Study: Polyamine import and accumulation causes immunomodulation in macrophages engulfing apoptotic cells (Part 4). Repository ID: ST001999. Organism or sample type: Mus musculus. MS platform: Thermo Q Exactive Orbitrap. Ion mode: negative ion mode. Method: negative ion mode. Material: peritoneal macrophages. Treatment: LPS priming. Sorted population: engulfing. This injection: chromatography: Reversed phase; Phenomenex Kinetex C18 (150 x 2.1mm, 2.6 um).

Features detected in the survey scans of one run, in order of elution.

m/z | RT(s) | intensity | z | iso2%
220.965 | 260 | 1.8e4 | - | -
112.981 | 260 | 1.7e4 | - | -
248.960 | 260 | 1.6e4 | - | -
288.953 | 260 | 9.4e3 | - | -
127.005 | 260 | 7.2e3 | - | -
246.981 | 260 | 7.0e3 | - | -
124.003 | 260 | 1.8e4 | - | -
112.988 | 260 | 1.6e4 | - | -
199.169 | 260 | 7.6e3 | - | -
138.889 | 260 | 7.2e3 | - | -
102.063 | 260 | 6.5e3 | - | -
78.984 | 261 | 7.6e3 | - | -
169.049 | 261 | 3.0e4 | - | -
200.944 | 261 | 8.8e3 | - | -
113.925 | 261 | 7.7e3 | - | -
152.082 | 261 | 7.7e3 | - | -
90.026 | 261 | 7.0e3 | - | -
123.044 | 261 | 7.0e3 | - | -
230.955 | 262 | 1.6e4 | - | -
286.937 | 262 | 1.2e4 | - | -
129.004 | 262 | 9.3e3 | - | -
101.982 | 262 | 8.9e3 | - | -
219.175 | 262 | 8.5e3 | - | -
145.024 | 262 | 7.2e3 | - | -
149.023 | 262 | 7.4e3 | - | -
171.001 | 262 | 6.0e3 | - | -
157.920 | 263 | 9.0e3 | - | -
174.985 | 263 | 7.3e3 | - | -
111.026 | 264 | 1.3e4 | - | -
97.010 | 264 | 1.1e4 | - | -
82.953 | 264 | 8.7e3 | - | -
119.945 | 264 | 8.1e3 | - | -
117.037 | 264 | 7.6e3 | - | -
124.015 | 264 | 1.1e4 | - | -
76.011 | 264 | 8.2e3 | - | -
154.995 | 264 | 8.0e3 | - | -
232.045 | 264 | 8.2e3 | - | -
185.045 | 265 | 1.5e4 | - | -
155.106 | 265 | 8.3e3 | - | -
117.931 | 265 | 7.6e3 | - | -
153.054 | 266 | 7.8e4 | - | -
98.965 | 266 | 8.8e3 | - | -
102.063 | 266 | 8.1e3 | - | -
111.038 | 266 | 7.4e3 | - | -
125.042 | 266 | 1.1e4 | - | -
233.066 | 266 | 8.9e3 | - | -
247.082 | 266 | 8.4e3 | - | -
78.984 | 266 | 6.9e3 | - | -
138.018 | 267 | 2.8e4 | - | -
101.982 | 267 | 6.4e3 | - | -
142.061 | 268 | 9.2e3 | - | -
214.939 | 268 | 7.7e3 | - | -
201.905 | 268 | 7.5e3 | - | -
154.058 | 268 | 6.8e3 | - | -
152.082 | 268 | 7.9e3 | - | -
147.055 | 268 | 7.4e3 | - | -
199.169 | 268 | 7.0e3 | - | -
149.054 | 268 | 6.6e3 | - | -
139.943 | 268 | 6.2e3 | - | -
161.011 | 270 | 5.8e3 | - | -
154.935 | 270 | 5.7e3 | - | -
200.944 | 271 | 8.4e3 | - | -
135.971 | 271 | 5.3e3 | - | -
78.984 | 271 | 8.0e3 | - | -
100.990 | 271 | 7.1e3 | - | -
116.009 | 271 | 6.7e3 | - | -
109.043 | 271 | 5.4e3 | - | -
205.072 | 272 | 6.1e3 | - | -
199.133 | 272 | 8.3e3 | - | -
86.006 | 272 | 8.1e3 | - | -
109.022 | 272 | 6.9e3 | - | -
154.989 | 272 | 6.7e3 | - | -
148.039 | 272 | 6.6e3 | - | -
273.883 | 272 | 6.5e3 | - | -
177.040 | 272 | 6.9e3 | - | -
186.077 | 272 | 6.2e3 | - | -
70.011 | 272 | 5.9e3 | - | -
130.956 | 273 | 7.5e3 | - | -
173.117 | 274 | 7.0e3 | - | -
236.870 | 274 | 6.9e3 | - | -
123.044 | 274 | 6.5e3 | - | -
155.106 | 274 | 6.5e3 | - | -
154.995 | 274 | 6.3e3 | - | -
165.077 | 274 | 6.3e3 | - | -
153.946 | 274 | 5.3e3 | - | -
200.910 | 275 | 8.3e3 | - | -
153.040 | 275 | 6.3e3 | - | -
134.071 | 276 | 7.7e3 | - | -
505.987 | 276 | 7.2e3 | - | -
247.082 | 277 | 6.1e3 | - | -
167.056 | 277 | 6.0e3 | - | -
105.029 | 277 | 6.4e3 | - | -
83.995 | 277 | 5.9e3 | - | -
242.872 | 278 | 6.6e3 | - | -
121.058 | 278 | 6.3e3 | - | -
197.042 | 278 | 5.7e3 | - | -
99.924 | 278 | 3.4e4 | - | -
96.976 | 278 | 3.1e4 | - | -
174.985 | 278 | 7.1e3 | - | -
68.997 | 278 | 6.5e3 | - | -
